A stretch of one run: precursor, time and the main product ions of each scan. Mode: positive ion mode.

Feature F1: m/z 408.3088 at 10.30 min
81.0147 999
89.0629 777
99.1204 35
108.0406 197
108.0711 41
136.0670 98
250.1889 95

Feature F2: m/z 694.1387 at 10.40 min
212.0458 110
287.1855 24
411.9944 96
414.0240 65
430.0259 62
506.0432 904
507.0464 55
600.0974 999
601.0246 44
662.3942 49
684.2166 51
694.1462 150

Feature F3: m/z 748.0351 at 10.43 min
92.0286 392
147.9427 118
358.9398 44
675.9766 586
693.9922 999
696.3486 64

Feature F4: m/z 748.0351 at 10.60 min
107.9774 298
299.9225 77
370.9222 92
430.7878 37
528.2709 233
528.3856 37
661.3599 132
675.9866 123
693.9932 999
729.3944 93
748.0444 630

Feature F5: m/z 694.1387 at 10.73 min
242.0970 27
298.2312 12
333.0256 86
368.0747 188
506.0593 999
524.0560 24
600.0881 443

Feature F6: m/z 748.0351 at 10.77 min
55.0534 180
115.0174 839
155.9800 294
228.1210 41
248.9102 320
299.9649 145
337.9353 242
541.9558 275
543.9769 244
548.9387 65
561.9546 81
655.9898 58
675.9654 825
676.1299 40
691.8567 81
693.9745 999
694.0959 49
695.2437 174
748.0242 476

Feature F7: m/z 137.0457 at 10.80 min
110.0286 999
122.0817 970

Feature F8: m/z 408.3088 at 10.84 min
81.0193 999
94.0201 100
133.0847 166
178.1165 323
250.1704 238

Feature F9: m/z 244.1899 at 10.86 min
79.0513 60
97.0962 131
109.0963 329
123.1127 381
163.1512 999
226.2182 743
227.0192 49

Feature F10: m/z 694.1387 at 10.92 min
393.2900 67
506.0512 999
506.2277 34
600.1121 918

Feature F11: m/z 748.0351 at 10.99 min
195.9215 134
234.9597 366
247.9862 42
270.0146 445
309.2785 143
541.9742 66
561.9523 494
563.9724 153
564.0278 62
581.9608 79
592.0026 76
657.6139 43
675.9553 142
676.9614 175
693.9950 999
694.9893 308
695.2910 91
748.0408 169

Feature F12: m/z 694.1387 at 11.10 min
103.8516 102
107.9645 281
196.9854 111
291.2895 15
368.0214 54
430.0288 56
506.0543 999
507.0298 27
524.0624 133
600.0959 647
694.1459 615

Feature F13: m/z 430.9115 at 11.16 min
158.9638 628
239.1780 35
281.3889 126
311.3079 999
376.5809 42

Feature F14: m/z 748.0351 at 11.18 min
95.0099 754
223.9437 212
258.9773 157
267.9974 396
297.9242 239
563.9558 179
635.9205 709
655.9854 214
675.9811 55
693.9769 999
694.9827 157
748.0365 377

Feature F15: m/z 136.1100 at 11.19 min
121.0856 172
136.1097 999

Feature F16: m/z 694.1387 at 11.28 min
343.1483 24
506.0587 561
507.0455 30
600.0918 999
694.1484 267

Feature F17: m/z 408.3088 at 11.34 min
94.0235 999
191.2348 161
206.1487 589
250.1680 300
266.1718 229
279.1497 127

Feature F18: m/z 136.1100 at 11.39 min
67.0559 119
94.0362 64
111.8521 6
136.1084 999

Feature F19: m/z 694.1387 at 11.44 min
135.1078 66
214.0442 289
293.0306 259
311.2920 443
412.9780 176
430.0000 114
506.0516 613
600.0975 999
601.0856 204
694.1360 976

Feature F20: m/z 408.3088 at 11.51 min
81.0165 484
206.1080 999
266.1632 589

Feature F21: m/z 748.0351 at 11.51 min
154.9952 153
167.1627 249
407.7602 98
633.3725 52
675.9702 98
676.9321 223
693.9821 999
748.0443 406

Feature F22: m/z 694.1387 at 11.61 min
336.9635 103
412.0033 62
440.6509 34
506.0623 504
600.1018 999
602.3518 67
694.1370 715

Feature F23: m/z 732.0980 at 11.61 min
89.0554 999
277.8940 68
307.1525 688
394.2441 329
452.9379 109
600.0732 50

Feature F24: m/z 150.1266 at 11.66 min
91.0501 66
91.0875 12
121.0854 219
122.0881 165
132.0973 52
150.1287 999

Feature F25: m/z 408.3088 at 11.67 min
81.0180 999
81.0858 27
143.0344 236
178.1170 264
192.1348 302
192.1959 34
224.1595 44
250.1609 409
362.3236 205

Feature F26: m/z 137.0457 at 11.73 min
95.0596 139
137.0446 999

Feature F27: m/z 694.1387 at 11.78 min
375.2509 151
379.2129 34
506.0680 999
600.0933 468
619.7141 42
694.1414 559

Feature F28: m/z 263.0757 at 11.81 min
71.0528 84
143.0294 999
263.0765 532

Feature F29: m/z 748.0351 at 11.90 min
55.0565 213
90.0122 46
225.9250 107
236.9586 172
317.9229 269
359.2108 200
449.9369 84
452.1767 74
543.9453 104
563.9324 81
635.9598 72
675.9805 523
693.9948 999
697.2180 36
729.4376 41
748.0297 293

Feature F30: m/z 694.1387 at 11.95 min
155.0742 144
214.0379 124
215.0269 270
412.9987 268
489.0236 52
506.0482 863
507.9860 93
524.0602 68
600.1062 999
694.1394 208

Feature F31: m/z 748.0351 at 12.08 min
55.0552 98
89.0630 294
92.0286 551
132.9873 272
181.0048 203
227.9185 249
257.9459 159
434.9276 304
451.9463 100
523.9818 32
543.9758 391
563.9427 126
597.0389 31
655.9953 84
675.9874 805
693.9866 999
730.4056 80
748.0383 416

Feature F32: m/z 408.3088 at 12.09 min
81.0189 809
108.0430 543
132.0778 999
172.0046 126
192.1307 123

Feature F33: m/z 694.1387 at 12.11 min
267.0349 200
267.1193 22
332.1173 172
506.0420 352
510.0462 50
600.0905 999
694.1343 765

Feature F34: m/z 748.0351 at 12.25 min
235.9711 78
236.9522 64
449.9436 62
460.9837 78
522.9716 84
561.9576 143
675.9789 143
676.0750 36
693.9871 999
748.0432 273

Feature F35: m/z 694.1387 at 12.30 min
77.0372 377
257.2234 384
506.0641 562
600.0922 999
694.1410 698

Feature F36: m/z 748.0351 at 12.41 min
132.9912 205
181.0082 386
265.1956 583
265.9915 136
327.9843 40
328.0248 38
386.7852 83
429.9436 162
472.7123 62
541.7687 61
561.9822 151
581.9748 62
675.9899 379
681.8337 38
682.1545 80
694.0034 999
694.9659 91
695.9921 251
732.8356 83
748.0244 711

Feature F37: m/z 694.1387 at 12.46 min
74.0120 125
181.0066 260
294.0048 104
319.9947 147
413.0123 115
422.0760 39
506.0590 590
524.0468 49
600.0939 999
694.1443 877

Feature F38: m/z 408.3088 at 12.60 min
81.0165 999
81.0714 52
122.0528 197
142.1161 369
185.2273 89
195.1284 680
195.2316 43
206.1498 447
250.1666 838

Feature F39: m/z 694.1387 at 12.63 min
402.7832 64
438.8933 48
506.0511 625
506.1375 351
507.4254 56
508.2793 48
600.0967 999
601.0689 75
694.1342 938

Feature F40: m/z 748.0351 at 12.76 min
332.7981 29
357.9390 303
469.9559 68
581.9678 96
584.9739 111
635.9838 102
655.9628 82
675.9785 140
693.9850 999
748.0357 778

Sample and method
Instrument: 6530A Q-TOF LC/MS
Preparation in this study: Standards analysed by LC-MS/MS on an Agilent 6530A Q-TOF with collision energies of 10, 20 and 30 eV.
Sample: material: schizokinen (precursor m/z 421); run type: standard
Project: Schizokinen and its analogues - MS2 - molecular networking
